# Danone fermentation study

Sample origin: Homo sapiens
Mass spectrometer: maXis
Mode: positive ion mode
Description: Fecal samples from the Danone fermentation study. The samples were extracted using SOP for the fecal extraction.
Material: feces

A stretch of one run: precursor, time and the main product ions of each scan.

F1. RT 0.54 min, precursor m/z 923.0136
185.950 -> I=34 | 229.921 -> I=38 | 245.938 -> I=69 | 246.922 -> I=29 | 247.935 -> I=172 | 248.917 -> I=44 | 250.913 -> I=37 | 256.969 -> I=41 | 319.933 -> I=59 | 321.928 -> I=138 | 339.941 -> I=49 | 341.934 -> I=58 | 342.916 -> I=35 | 431.948 -> I=50 | 433.946 -> I=43 | 451.955 -> I=36 | 453.952 -> I=110 | 454.937 -> I=35 | 545.959 -> I=60 | 563.971 -> I=58 | 565.963 -> I=198 | 566.957 -> I=31 | 657.971 -> I=67 | 677.978 -> I=435 | 678.974 -> I=67 | 789.991 -> I=604 | 790.992 -> I=77 | 923.014 -> I=999

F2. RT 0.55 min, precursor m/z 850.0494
177.978 -> I=20 | 227.926 -> I=24 | 245.936 -> I=21 | 248.915 -> I=28 | 287.770 -> I=26 | 299.930 -> I=41 | 317.944 -> I=28 | 359.949 -> I=31 | 391.928 -> I=26 | 431.942 -> I=23 | 442.003 -> I=21 | 543.965 -> I=49 | 563.962 -> I=50 | 579.499 -> I=29 | 635.977 -> I=26 | 655.984 -> I=22 | 657.029 -> I=22 | 675.981 -> I=166 | 676.083 -> I=22 | 693.982 -> I=23 | 695.013 -> I=38 | 696.001 -> I=22 | 807.919 -> I=56 | 808.002 -> I=999 | 809.004 -> I=173 | 809.952 -> I=26 | 810.006 -> I=25 | 850.048 -> I=209

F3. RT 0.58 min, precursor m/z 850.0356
161.030 -> I=21 | 197.115 -> I=22 | 221.970 -> I=22 | 230.916 -> I=22 | 236.968 -> I=25 | 245.937 -> I=70 | 246.927 -> I=30 | 248.918 -> I=21 | 329.975 -> I=23 | 431.935 -> I=22 | 484.973 -> I=23 | 500.992 -> I=26 | 541.977 -> I=36 | 543.961 -> I=77 | 554.051 -> I=30 | 563.960 -> I=30 | 573.971 -> I=21 | 583.978 -> I=39 | 655.980 -> I=32 | 675.977 -> I=105 | 676.318 -> I=24 | 685.027 -> I=23 | 693.991 -> I=22 | 695.981 -> I=34 | 807.999 -> I=999 | 809.001 -> I=247 | 810.034 -> I=45 | 850.045 -> I=299

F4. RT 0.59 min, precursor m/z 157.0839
97.101 -> I=57 | 101.058 -> I=43 | 106.992 -> I=88 | 112.074 -> I=53 | 115.982 -> I=39 | 120.979 -> I=41 | 125.021 -> I=39 | 126.047 -> I=75 | 128.946 -> I=37 | 135.945 -> I=37 | 139.001 -> I=37 | 141.089 -> I=51 | 142.987 -> I=77 | 147.051 -> I=53 | 153.000 -> I=35 | 157.083 -> I=999

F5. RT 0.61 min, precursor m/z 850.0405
175.988 -> I=77 | 245.940 -> I=90 | 297.928 -> I=47 | 330.709 -> I=24 | 348.971 -> I=30 | 392.421 -> I=21 | 403.840 -> I=23 | 411.934 -> I=23 | 424.693 -> I=24 | 433.978 -> I=27 | 437.487 -> I=21 | 451.949 -> I=36 | 461.999 -> I=22 | 469.966 -> I=32 | 492.875 -> I=20 | 542.500 -> I=21 | 543.947 -> I=58 | 583.974 -> I=22 | 639.044 -> I=21 | 675.988 -> I=99 | 694.004 -> I=58 | 696.008 -> I=21 | 717.594 -> I=21 | 807.512 -> I=21 | 808.003 -> I=999 | 809.006 -> I=160 | 810.018 -> I=30 | 850.046 -> I=307

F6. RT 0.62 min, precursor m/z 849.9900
175.987 -> I=33 | 178.988 -> I=23 | 193.996 -> I=19 | 217.064 -> I=26 | 245.939 -> I=55 | 254.979 -> I=19 | 269.938 -> I=26 | 299.927 -> I=56 | 320.928 -> I=35 | 327.070 -> I=18 | 357.949 -> I=18 | 359.945 -> I=35 | 431.940 -> I=44 | 451.948 -> I=37 | 469.719 -> I=19 | 543.958 -> I=32 | 554.032 -> I=24 | 574.011 -> I=28 | 597.635 -> I=19 | 643.881 -> I=19 | 661.527 -> I=19 | 675.978 -> I=105 | 701.985 -> I=23 | 807.817 -> I=26 | 807.899 -> I=31 | 808.000 -> I=999 | 809.002 -> I=117 | 846.563 -> I=19

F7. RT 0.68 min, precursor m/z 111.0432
84.080 -> I=46 | 87.012 -> I=68 | 96.007 -> I=115 | 97.993 -> I=48 | 99.013 -> I=50 | 105.015 -> I=28 | 106.015 -> I=40 | 107.012 -> I=43 | 111.044 -> I=999

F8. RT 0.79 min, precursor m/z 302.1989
89.025 -> I=47 | 102.091 -> I=144 | 123.118 -> I=111 | 127.109 -> I=55 | 138.067 -> I=40 | 139.076 -> I=67 | 146.973 -> I=40 | 147.043 -> I=53 | 158.087 -> I=57 | 160.102 -> I=77 | 165.018 -> I=51 | 165.048 -> I=77 | 173.135 -> I=71 | 185.101 -> I=49 | 193.074 -> I=65 | 223.062 -> I=55 | 224.093 -> I=42 | 230.065 -> I=42 | 231.133 -> I=42 | 247.083 -> I=63 | 249.010 -> I=51 | 259.119 -> I=67 | 262.894 -> I=42 | 264.076 -> I=67 | 286.112 -> I=63 | 289.133 -> I=42 | 291.091 -> I=73 | 302.199 -> I=999

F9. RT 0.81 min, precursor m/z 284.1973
76.892 -> I=85 | 95.057 -> I=62 | 98.065 -> I=94 | 101.060 -> I=85 | 105.032 -> I=62 | 107.077 -> I=85 | 108.036 -> I=72 | 121.102 -> I=62 | 123.116 -> I=70 | 124.086 -> I=70 | 131.973 -> I=77 | 138.976 -> I=62 | 142.097 -> I=139 | 169.052 -> I=62 | 179.003 -> I=62 | 200.059 -> I=80 | 215.023 -> I=162 | 219.094 -> I=70 | 227.032 -> I=87 | 227.088 -> I=72 | 233.070 -> I=85 | 234.110 -> I=65 | 263.079 -> I=112 | 265.260 -> I=154 | 266.188 -> I=306 | 267.182 -> I=94 | 271.126 -> I=75 | 284.196 -> I=999

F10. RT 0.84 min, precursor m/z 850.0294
107.036 -> I=39 | 154.990 -> I=29 | 244.913 -> I=23 | 245.902 -> I=25 | 245.936 -> I=42 | 246.795 -> I=29 | 299.932 -> I=32 | 319.933 -> I=36 | 342.838 -> I=27 | 355.013 -> I=28 | 359.944 -> I=29 | 451.954 -> I=34 | 523.674 -> I=28 | 523.949 -> I=49 | 543.958 -> I=45 | 585.686 -> I=25 | 635.963 -> I=39 | 653.471 -> I=22 | 675.981 -> I=160 | 676.978 -> I=52 | 695.999 -> I=22 | 709.925 -> I=27 | 742.957 -> I=23 | 775.939 -> I=23 | 807.855 -> I=29 | 807.910 -> I=46 | 807.998 -> I=999 | 809.005 -> I=123

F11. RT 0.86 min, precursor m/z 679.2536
111.045 -> I=40 | 132.987 -> I=38 | 187.031 -> I=38 | 223.105 -> I=40 | 243.097 -> I=65 | 252.079 -> I=43 | 330.964 -> I=54 | 337.036 -> I=48 | 337.105 -> I=469 | 338.109 -> I=72 | 365.136 -> I=999 | 366.138 -> I=276 | 366.950 -> I=45 | 367.149 -> I=96 | 368.074 -> I=45 | 428.525 -> I=40 | 432.122 -> I=45 | 506.033 -> I=48 | 538.989 -> I=45 | 568.825 -> I=54 | 591.146 -> I=59 | 593.990 -> I=48 | 597.916 -> I=57 | 597.975 -> I=54 | 603.133 -> I=40 | 637.525 -> I=45 | 658.013 -> I=43 | 662.676 -> I=49

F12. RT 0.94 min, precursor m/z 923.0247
229.920 -> I=48 | 245.936 -> I=54 | 247.932 -> I=154 | 248.919 -> I=39 | 250.911 -> I=35 | 299.925 -> I=35 | 319.934 -> I=56 | 321.929 -> I=155 | 339.940 -> I=43 | 341.931 -> I=34 | 431.946 -> I=39 | 433.941 -> I=59 | 451.950 -> I=51 | 453.946 -> I=94 | 543.963 -> I=49 | 545.954 -> I=75 | 563.961 -> I=29 | 565.964 -> I=187 | 566.953 -> I=36 | 655.966 -> I=37 | 657.969 -> I=50 | 675.985 -> I=27 | 677.976 -> I=356 | 678.979 -> I=73 | 789.990 -> I=517 | 790.993 -> I=74 | 808.001 -> I=31 | 923.014 -> I=999
